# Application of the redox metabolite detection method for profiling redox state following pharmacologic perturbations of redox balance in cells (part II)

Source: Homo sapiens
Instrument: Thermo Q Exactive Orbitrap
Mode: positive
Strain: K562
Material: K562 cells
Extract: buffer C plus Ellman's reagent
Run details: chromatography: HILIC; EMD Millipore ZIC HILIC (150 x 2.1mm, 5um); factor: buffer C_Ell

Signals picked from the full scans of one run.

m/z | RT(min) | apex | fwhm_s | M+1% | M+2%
154.086 | 7.96 | 6.8e4 | 24 | - | -
448.991 | 7.96 | 6.7e4 | 13 | - | -
195.074 | 7.96 | 6.6e4 | 11 | - | -
328.106 | 7.96 | 6.3e4 | 11 | - | -
378.022 | 7.96 | 5.7e4 | 13 | - | -
244.129 | 8.00 | 8.6e5 | 17 | 11 | -
149.027 | 8.00 | 6.8e5 | 11 | - | -
274.092 | 8.00 | 4.1e5 | 15 | - | -
405.189 | 8.00 | 1.7e5 | 24 | - | -
204.009 | 8.00 | 1.3e5 | 11 | - | -
172.067 | 8.00 | 1.1e5 | 11 | - | -
210.017 | 8.00 | 8.7e4 | 11 | - | -
287.135 | 8.00 | 8.3e4 | 11 | - | -
215.035 | 8.00 | 8.2e4 | 13 | - | -
203.223 | 8.00 | 7.8e4 | 24 | - | -
170.129 | 8.00 | 7.5e4 | 28 | - | -
246.108 | 8.00 | 7.2e4 | 17 | - | -
355.234 | 8.00 | 7.2e4 | 13 | - | -
401.114 | 8.00 | 6.0e4 | 17 | - | -
444.331 | 8.00 | 5.2e4 | 9 | - | -
236.150 | 8.03 | 2.5e5 | 15 | - | -
288.166 | 8.03 | 1.4e5 | 13 | - | -
471.292 | 8.03 | 9.2e4 | 15 | - | -
337.160 | 8.03 | 8.9e4 | 11 | - | -
181.008 | 8.03 | 8.5e4 | 15 | - | -
123.092 | 8.03 | 7.8e4 | 28 | - | -
257.074 | 8.03 | 6.1e4 | 17 | - | -
174.128 | 8.03 | 5.0e4 | 13 | - | -
246.181 | 8.03 | 4.6e4 | 9 | - | -
151.096 | 8.07 | 1.1e5 | 30 | - | -
269.111 | 8.07 | 5.9e4 | 9 | - | -
143.040 | 8.07 | 5.5e4 | 11 | - | -
160.043 | 8.07 | 5.3e4 | 17 | - | -
191.111 | 8.07 | 4.9e4 | 15 | - | -
247.129 | 8.11 | 5.4e5 | 17 | - | -
209.003 | 8.11 | 2.0e5 | 13 | - | -
224.113 | 8.11 | 1.8e5 | 17 | - | -
225.048 | 8.11 | 1.2e5 | 11 | - | -
419.225 | 8.11 | 6.1e4 | 11 | - | -
530.998 | 8.14 | 3.7e5 | 9 | - | -
203.066 | 8.14 | 2.1e5 | 13 | - | -
207.086 | 8.14 | 1.7e5 | 13 | - | -
231.145 | 8.14 | 1.7e5 | 13 | - | -
243.109 | 8.14 | 1.3e5 | 20 | - | -
270.154 | 8.14 | 1.2e5 | 9 | - | -
377.030 | 8.14 | 1.1e5 | 26 | - | -
226.082 | 8.14 | 1.1e5 | 30 | - | -
100.076 | 8.14 | 1.0e5 | 24 | - | -
242.123 | 8.14 | 8.8e4 | 13 | - | -
229.130 | 8.14 | 7.1e4 | 11 | - | -
183.160 | 8.14 | 6.9e4 | 15 | - | -
367.004 | 8.14 | 5.5e4 | 11 | - | -
193.054 | 8.14 | 5.4e4 | 13 | - | -
361.208 | 8.18 | 3.8e5 | 13 | - | -
279.118 | 8.18 | 3.1e5 | 15 | - | -
406.132 | 8.18 | 1.8e5 | 32 | - | -
276.144 | 8.18 | 1.7e5 | 11 | - | -
117.066 | 8.18 | 1.5e5 | 13 | - | -
444.245 | 8.18 | 1.0e5 | 13 | - | -
150.076 | 8.18 | 1.0e5 | 28 | - | -
213.016 | 8.18 | 8.7e4 | 9 | - | -
221.113 | 8.18 | 8.3e4 | 9 | - | -
150.112 | 8.18 | 7.8e4 | 17 | - | -
160.060 | 8.18 | 6.5e4 | 11 | - | -
298.096 | 8.18 | 6.4e4 | 20 | - | -
110.071 | 8.18 | 5.8e4 | 9 | - | -
150.027 | 8.18 | 5.7e4 | 17 | - | -
248.132 | 8.18 | 5.5e4 | 15 | - | -
664.460 | 8.18 | 4.9e4 | 9 | - | -
142.086 | 8.18 | 4.9e4 | 20 | - | -
269.039 | 8.22 | 9.3e5 | 11 | - | -
204.087 | 8.22 | 4.3e5 | 13 | - | -
227.102 | 8.22 | 3.3e5 | 24 | - | -
398.008 | 8.22 | 2.8e5 | 39 | - | -
245.113 | 8.22 | 2.0e5 | 26 | - | -
375.223 | 8.22 | 9.7e4 | 11 | - | -
532.384 | 8.22 | 7.7e4 | 32 | - | -
684.201 | 8.22 | 7.1e4 | 13 | - | -
523.054 | 8.22 | 6.9e4 | 11 | - | -
128.107 | 8.22 | 4.9e4 | 13 | - | -
211.169 | 8.22 | 4.8e4 | 11 | - | -
220.133 | 8.22 | 4.8e4 | 20 | - | -
259.092 | 8.25 | 7.8e5 | 13 | - | -
202.180 | 8.25 | 7.2e5 | 242 | - | -
260.123 | 8.25 | 2.8e5 | 17 | - | -
395.132 | 8.25 | 2.5e5 | 11 | - | -
120.011 | 8.25 | 2.5e5 | 6 | - | -
254.069 | 8.25 | 2.4e5 | 15 | - | -
370.070 | 8.25 | 2.0e5 | 19 | - | -
565.055 | 8.25 | 1.4e5 | 9 | - | -
391.128 | 8.25 | 1.2e5 | 19 | - | -
396.137 | 8.25 | 1.2e5 | 15 | - | -
206.102 | 8.25 | 1.1e5 | 19 | - | -
349.090 | 8.25 | 1.1e5 | 11 | - | -
159.117 | 8.25 | 9.3e4 | 39 | - | -
426.246 | 8.25 | 7.7e4 | 11 | - | -
166.086 | 8.25 | 7.3e4 | 26 | - | -
758.219 | 8.25 | 7.0e4 | 13 | - | -
447.346 | 8.25 | 6.5e4 | 26 | - | -
661.983 | 8.25 | 6.0e4 | 9 | - | -
175.119 | 8.25 | 6.0e4 | 9 | - | -
246.001 | 8.25 | 5.9e4 | 13 | - | -
399.346 | 8.25 | 5.2e4 | 24 | - | -
438.378 | 8.25 | 5.1e4 | 26 | - | -
90.055 | 8.29 | 4.4e5 | 17 | - | -
318.989 | 8.29 | 4.2e5 | 17 | - | -
262.128 | 8.29 | 3.7e5 | 13 | - | -
256.092 | 8.29 | 1.3e5 | 17 | - | -
322.997 | 8.29 | 1.3e5 | 13 | - | -
185.968 | 8.29 | 1.1e5 | 13 | - | -
345.187 | 8.29 | 1.1e5 | 11 | - | -
139.975 | 8.29 | 9.6e4 | 11 | - | -
301.978 | 8.29 | 9.5e4 | 11 | - | -
79.750 | 8.29 | 8.3e4 | 13 | - | -
428.123 | 8.29 | 8.3e4 | 11 | - | -
272.999 | 8.32 | 6.3e5 | 19 | - | -
229.957 | 8.32 | 5.8e5 | 19 | - | -
211.947 | 8.32 | 3.3e5 | 15 | - | -
120.011 | 8.32 | 3.1e5 | 11 | - | -
70.777 | 8.32 | 2.6e5 | 13 | - | -
641.009 | 8.32 | 2.6e5 | 13 | - | -
70.776 | 8.32 | 1.7e5 | 11 | - | -
165.996 | 8.32 | 1.3e5 | 11 | - | -
330.128 | 8.32 | 1.1e5 | 15 | - | -
332.075 | 8.32 | 1.1e5 | 11 | - | -
399.250 | 8.32 | 8.6e4 | 32 | - | -
978.962 | 8.32 | 8.2e4 | 9 | - | -
560.470 | 8.32 | 7.1e4 | 11 | - | -
552.075 | 8.36 | 3.1e5 | 19 | - | -
106.086 | 8.36 | 3.0e5 | 17 | - | -
260.160 | 8.36 | 2.9e5 | 15 | - | -
397.978 | 8.36 | 1.4e5 | 21 | - | -
325.007 | 8.36 | 1.1e5 | 13 | - | -
183.965 | 8.36 | 1.1e5 | 13 | - | -
249.108 | 8.36 | 9.7e4 | 9 | - | -
526.043 | 8.36 | 8.6e4 | 15 | - | -
178.123 | 8.36 | 7.2e4 | 26 | - | -
339.264 | 8.39 | 9.6e5 | 69 | 20 | -
282.118 | 8.39 | 9.0e5 | 13 | 20 | -
174.087 | 8.39 | 8.5e5 | 15 | - | -
264.107 | 8.39 | 3.3e5 | 13 | - | -
474.255 | 8.39 | 3.2e5 | 13 | - | -
702.948 | 8.39 | 2.9e5 | 19 | - | -
129.066 | 8.39 | 2.3e5 | 11 | - | -
235.092 | 8.39 | 1.7e5 | 15 | - | -
210.089 | 8.39 | 1.7e5 | 15 | - | -
294.054 | 8.39 | 1.7e5 | 76 | - | -
788.613 | 8.39 | 1.4e5 | 19 | - | -
212.084 | 8.39 | 1.3e5 | 32 | - | -
298.096 | 8.39 | 1.0e5 | 13 | - | -
703.573 | 8.39 | 1.0e5 | 17 | - | -
284.196 | 8.43 | 8.5e5 | 28 | 17 | -
286.139 | 8.43 | 8.1e5 | 21 | 14 | -
241.129 | 8.43 | 6.4e5 | 19 | 14 | -
192.086 | 8.43 | 4.1e5 | 13 | - | -
625.738 | 8.43 | 4.0e5 | 37 | 32 | -
383.399 | 8.43 | 4.0e5 | 13 | - | -
226.180 | 8.43 | 3.1e5 | 37 | - | -
252.144 | 8.43 | 3.1e5 | 13 | - | -
256.139 | 8.43 | 2.8e5 | 9 | - | -
279.101 | 8.43 | 2.8e5 | 229 | - | -
194.117 | 8.43 | 2.4e5 | 60 | - | -
236.112 | 8.43 | 2.1e5 | 9 | - | -
147.076 | 8.43 | 2.1e5 | 19 | - | -
161.096 | 8.43 | 2.0e5 | 231 | - | -
344.994 | 8.43 | 2.0e5 | 19 | - | -
310.310 | 8.43 | 1.6e5 | 9 | - | -
358.233 | 8.43 | 1.4e5 | 9 | - | -
521.013 | 8.43 | 1.1e5 | 17 | - | -
131.118 | 8.43 | 9.4e4 | 37 | - | -
746.604 | 8.43 | 9.3e4 | 17 | - | -
225.196 | 8.43 | 8.0e4 | 13 | - | -
187.108 | 8.47 | 9.5e5 | 13 | - | -
238.092 | 8.47 | 8.9e5 | 13 | - | -
233.063 | 8.47 | 7.4e5 | 17 | - | -
219.097 | 8.47 | 7.1e5 | 15 | - | -
147.065 | 8.47 | 7.1e5 | 11 | - | -
255.118 | 8.47 | 6.4e5 | 15 | - | -
563.111 | 8.47 | 5.8e5 | 13 | 28 | -
351.158 | 8.47 | 5.0e5 | 13 | - | -
299.135 | 8.47 | 4.7e5 | 11 | - | -
192.065 | 8.47 | 4.7e5 | 9 | - | -
286.149 | 8.47 | 4.7e5 | 11 | - | -
200.113 | 8.47 | 4.3e5 | 11 | - | -
202.035 | 8.47 | 3.4e5 | 11 | - | -
111.044 | 8.47 | 3.3e5 | 11 | - | -
228.196 | 8.47 | 3.0e5 | 229 | - | -
228.108 | 8.47 | 2.8e5 | 9 | - | -
294.118 | 8.47 | 2.2e5 | 15 | - | -
349.099 | 8.47 | 2.2e5 | 13 | - | -
128.071 | 8.47 | 1.8e5 | 9 | - | -
244.190 | 8.47 | 1.6e5 | 78 | - | -
260.171 | 8.47 | 1.3e5 | 11 | - | -
112.087 | 8.47 | 1.3e5 | 45 | - | -
308.121 | 8.47 | 1.2e5 | 10 | - | -
102.128 | 8.47 | 1.1e5 | 74 | - | -
151.096 | 8.47 | 1.0e5 | 9 | - | -
400.244 | 8.47 | 9.7e4 | 21 | - | -
365.206 | 8.47 | 9.6e4 | 13 | - | -
226.107 | 8.47 | 9.2e4 | 13 | - | -
250.092 | 8.47 | 7.6e4 | 9 | - | -
156.029 | 8.50 | 9.0e5 | 11 | - | -
191.102 | 8.50 | 8.0e5 | 13 | - | -
209.077 | 8.50 | 7.9e5 | 15 | - | -
130.050 | 8.50 | 7.3e5 | 17 | - | -
194.085 | 8.50 | 7.1e5 | 19 | 12 | -
362.968 | 8.50 | 6.7e5 | 28 | - | -
231.097 | 8.50 | 6.5e5 | 21 | - | -
337.160 | 8.50 | 5.8e5 | 13 | - | -
147.029 | 8.50 | 4.3e5 | 9 | - | -
111.008 | 8.50 | 4.2e5 | 11 | - | -
159.051 | 8.50 | 4.1e5 | 11 | - | -
230.113 | 8.50 | 4.0e5 | 17 | - | -
212.084 | 8.50 | 3.6e5 | 11 | - | -
215.016 | 8.50 | 3.2e5 | 11 | - | -
181.033 | 8.50 | 2.3e5 | 11 | - | -
244.118 | 8.50 | 2.0e5 | 17 | - | -
346.124 | 8.50 | 2.0e5 | 15 | - | -
173.056 | 8.50 | 1.3e5 | 13 | - | -
383.217 | 8.50 | 1.3e5 | 13 | - | -
70.065 | 8.50 | 1.2e5 | 15 | - | -
172.060 | 8.50 | 9.9e4 | 9 | - | -
177.043 | 8.54 | 9.5e5 | 13 | - | -
499.057 | 8.54 | 9.2e5 | 9 | - | -
342.044 | 8.54 | 8.8e5 | 13 | - | -
448.050 | 8.54 | 8.7e5 | 13 | - | -
179.040 | 8.54 | 8.5e5 | 13 | - | -
283.049 | 8.54 | 6.8e5 | 13 | - | -
109.028 | 8.54 | 6.7e5 | 11 | - | -
287.043 | 8.54 | 6.6e5 | 11 | - | -
497.059 | 8.54 | 6.5e5 | 13 | - | -
719.057 | 8.54 | 6.5e5 | 13 | - | -
501.054 | 8.54 | 6.2e5 | 13 | - | -
144.029 | 8.54 | 6.2e5 | 11 | - | -
442.059 | 8.54 | 5.1e5 | 11 | - | -
393.050 | 8.54 | 5.0e5 | 13 | - | -
148.060 | 8.54 | 5.0e5 | 15 | - | -
264.053 | 8.54 | 4.7e5 | 9 | - | -
317.181 | 8.54 | 4.4e5 | 13 | - | -
450.048 | 8.54 | 3.6e5 | 11 | - | -
503.051 | 8.54 | 3.5e5 | 9 | - | -
707.075 | 8.54 | 3.4e5 | 13 | - | -
395.047 | 8.54 | 3.3e5 | 11 | - | -
513.126 | 8.54 | 3.2e5 | 11 | - | -
389.056 | 8.54 | 3.1e5 | 9 | - | -
99.044 | 8.54 | 3.1e5 | 11 | - | -
191.066 | 8.54 | 3.0e5 | 13 | - | -
257.066 | 8.54 | 2.9e5 | 11 | - | -
233.026 | 8.54 | 2.8e5 | 11 | - | -
495.063 | 8.54 | 2.7e5 | 9 | - | -
167.034 | 8.54 | 2.4e5 | 9 | - | -
344.041 | 8.54 | 2.2e5 | 9 | - | -
128.034 | 8.54 | 2.1e5 | 9 | - | -
289.041 | 8.54 | 2.1e5 | 11 | - | -
721.054 | 8.54 | 2.1e5 | 11 | - | -
157.013 | 8.54 | 2.0e5 | 9 | - | -
307.026 | 8.54 | 1.8e5 | 11 | - | -
275.134 | 8.54 | 1.7e5 | 15 | - | -
81.033 | 8.54 | 1.5e5 | 9 | - | -
787.602 | 8.54 | 1.3e5 | 26 | - | -
87.044 | 8.54 | 1.2e5 | 9 | - | -
189.087 | 8.54 | 1.1e5 | 24 | - | -
230.095 | 8.57 | 8.0e5 | 17 | - | -
292.102 | 8.57 | 7.7e5 | 13 | - | -
230.121 | 8.57 | 7.6e5 | 34 | - | -
142.047 | 8.57 | 6.7e5 | 9 | - | -
391.053 | 8.57 | 6.0e5 | 9 | - | -
360.139 | 8.57 | 4.4e5 | 13 | - | -
332.146 | 8.57 | 4.1e5 | 9 | - | -
386.146 | 8.57 | 3.9e5 | 9 | - | -
178.071 | 8.57 | 3.5e5 | 13 | - | -
203.066 | 8.57 | 3.0e5 | 13 | - | -
136.062 | 8.57 | 3.0e5 | 30 | - | -
213.094 | 8.57 | 2.9e5 | 11 | - | -
181.037 | 8.57 | 2.8e5 | 13 | - | -
382.132 | 8.57 | 2.8e5 | 9 | - | -
416.225 | 8.57 | 2.5e5 | 13 | - | -
373.208 | 8.57 | 2.3e5 | 19 | - | -
732.553 | 8.57 | 2.2e5 | 26 | - | -
313.175 | 8.57 | 2.1e5 | 17 | - | -
328.113 | 8.57 | 2.0e5 | 9 | - | -
234.185 | 8.57 | 1.6e5 | 39 | - | -
100.112 | 8.57 | 1.6e5 | 19 | - | -
86.096 | 8.57 | 1.5e5 | 9 | - | -
190.071 | 8.57 | 1.3e5 | 13 | - | -
84.044 | 8.61 | 4.4e5 | 11 | - | -
221.063 | 8.61 | 4.3e5 | 6 | - | -
335.094 | 8.61 | 4.2e5 | 9 | - | -
430.229 | 8.61 | 4.1e5 | 13 | - | -
193.095 | 8.61 | 3.7e5 | 11 | - | -
89.107 | 8.61 | 3.4e5 | 19 | - | -
304.046 | 8.61 | 2.9e5 | 11 | - | -
164.092 | 8.61 | 2.8e5 | 15 | - | -
951.152 | 8.61 | 2.7e5 | 6 | - | -
458.237 | 8.61 | 2.5e5 | 13 | - | -
163.071 | 8.61 | 1.4e5 | 13 | - | -
951.043 | 8.64 | 8.1e5 | 6 | - | -
196.064 | 8.64 | 5.5e5 | 9 | - | -
950.595 | 8.64 | 5.4e5 | 9 | - | -
157.074 | 8.64 | 5.2e5 | 11 | - | -
446.159 | 8.64 | 4.6e5 | 9 | - | -
138.066 | 8.68 | 8.6e5 | 9 | - | -
259.107 | 8.68 | 8.5e5 | 6 | - | -
125.000 | 8.68 | 5.6e5 | 19 | - | -
336.087 | 8.68 | 5.6e5 | 13 | - | -
72.055 | 8.72 | 8.2e5 | 11 | - | -
296.065 | 8.72 | 5.0e5 | 9 | - | -
537.194 | 8.75 | 7.1e5 | 9 | - | -
132.044 | 8.75 | 6.1e5 | 19 | - | -
290.134 | 8.75 | 3.1e5 | 9 | - | -
612.170 | 8.79 | 9.4e5 | 13 | - | -
87.055 | 8.79 | 8.7e5 | 17 | - | -
87.079 | 8.79 | 8.6e5 | 15 | - | -
249.155 | 8.79 | 3.7e5 | 13 | - | -
131.870 | 8.82 | 7.4e5 | 19 | - | -
154.059 | 8.82 | 6.5e5 | 17 | - | -
132.285 | 8.82 | 6.5e5 | 19 | - | -
136.048 | 8.86 | 5.9e5 | 15 | - | -
518.041 | 8.90 | 3.9e5 | 11 | - | -
83.060 | 8.93 | 7.3e5 | 13 | - | -
950.706 | 8.93 | 6.2e5 | 15 | - | -
94.062 | 8.93 | 5.0e5 | 11 | - | -
185.963 | 8.93 | 2.6e5 | 9 | - | -
190.034 | 8.93 | 2.2e5 | 11 | - | -
89.107 | 8.93 | 2.2e5 | 9 | - | -
420.318 | 8.93 | 2.1e5 | 19 | - | -
177.127 | 8.93 | 2.0e5 | 9 | - | -
244.165 | 8.97 | 8.4e5 | 17 | - | -
157.074 | 8.97 | 8.1e5 | 13 | - | -
234.077 | 8.97 | 6.7e5 | 11 | - | -
143.995 | 8.97 | 6.4e5 | 15 | - | -
319.039 | 8.97 | 6.2e5 | 9 | - | -
118.079 | 8.97 | 5.8e5 | 15 | - | -
162.076 | 8.97 | 5.5e5 | 15 | - | -
391.101 | 8.97 | 5.5e5 | 11 | - | -
139.123 | 8.97 | 4.8e5 | 24 | - | -
125.984 | 8.97 | 2.7e5 | 11 | - | -
97.028 | 8.97 | 2.1e5 | 13 | - | -
100.112 | 8.97 | 2.0e5 | 9 | - | -
213.098 | 9.00 | 8.4e5 | 30 | - | -
377.202 | 9.00 | 6.5e5 | 9 | - | -
248.035 | 9.00 | 5.2e5 | 11 | - | -
237.108 | 9.00 | 4.9e5 | 9 | - | -
111.075 | 9.00 | 4.8e5 | 13 | - | -
420.332 | 9.00 | 4.6e5 | 43 | - | -
524.118 | 9.00 | 3.7e5 | 13 | - | -
277.199 | 9.00 | 3.0e5 | 15 | - | -
199.101 | 9.00 | 2.7e5 | 11 | - | -
112.087 | 9.00 | 2.4e5 | 13 | - | -
187.126 | 9.00 | 2.4e5 | 9 | - | -
386.146 | 9.00 | 2.3e5 | 9 | - | -
209.077 | 9.00 | 1.8e5 | 11 | - | -
174.040 | 9.04 | 9.0e5 | 41 | - | -
760.582 | 9.04 | 3.9e5 | 24 | - | -
470.260 | 9.04 | 3.5e5 | 13 | - | -
171.055 | 9.04 | 3.3e5 | 9 | - | -
381.145 | 9.04 | 3.3e5 | 9 | - | -
132.083 | 9.04 | 2.9e5 | 9 | - | -
163.060 | 9.04 | 2.8e5 | 13 | - | -
73.790 | 9.07 | 9.0e5 | 6 | - | -
214.091 | 9.07 | 5.0e5 | 43 | - | -
127.039 | 9.07 | 3.3e5 | 15 | - | -
339.263 | 9.07 | 2.4e5 | 13 | - | -
536.165 | 9.07 | 2.4e5 | 9 | - | -
75.100 | 9.07 | 1.9e5 | 45 | - | -
147.086 | 9.11 | 7.2e5 | 15 | - | -
130.010 | 9.11 | 5.9e5 | 11 | - | -
147.095 | 9.11 | 4.8e5 | 11 | - | -
151.048 | 9.11 | 4.7e5 | 13 | - | -
152.047 | 9.11 | 4.6e5 | 43 | - | -
358.164 | 9.11 | 3.4e5 | 9 | - | -
338.341 | 9.11 | 3.2e5 | 21 | - | -
304.161 | 9.11 | 3.0e5 | 11 | - | -
194.085 | 9.11 | 2.6e5 | 19 | - | -
73.901 | 9.11 | 2.5e5 | 11 | - | -
152.032 | 9.11 | 2.4e5 | 9 | - | -
163.133 | 9.11 | 1.7e5 | 13 | - | -
495.139 | 9.11 | 1.6e5 | 9 | - | -
91.771 | 9.11 | 1.1e5 | 11 | - | -
147.028 | 9.15 | 9.1e5 | 19 | - | -
136.062 | 9.15 | 7.8e5 | 19 | - | -
177.123 | 9.15 | 4.7e5 | 13 | - | -
170.096 | 9.15 | 4.1e5 | 49 | - | -
92.016 | 9.15 | 3.6e5 | 15 | - | -
428.036 | 9.15 | 3.6e5 | 11 | - | -
524.058 | 9.15 | 3.5e5 | 15 | - | -
147.056 | 9.15 | 3.3e5 | 15 | - | -
433.331 | 9.15 | 3.2e5 | 19 | - | -
251.000 | 9.15 | 3.2e5 | 45 | - | -
88.076 | 9.15 | 2.8e5 | 49 | - | -
73.789 | 9.18 | 7.0e5 | 15 | - | -
293.145 | 9.18 | 6.9e5 | 11 | - | -
625.737 | 9.18 | 5.6e5 | 21 | - | -
789.128 | 9.18 | 4.4e5 | 11 | - | -
313.143 | 9.18 | 3.1e5 | 36 | - | -
85.052 | 9.18 | 2.4e5 | 9 | - | -
279.158 | 9.18 | 2.2e5 | 13 | - | -
129.848 | 9.18 | 1.8e5 | 11 | - | -
458.101 | 9.22 | 6.2e5 | 21 | - | -
190.119 | 9.22 | 5.2e5 | 15 | - | -
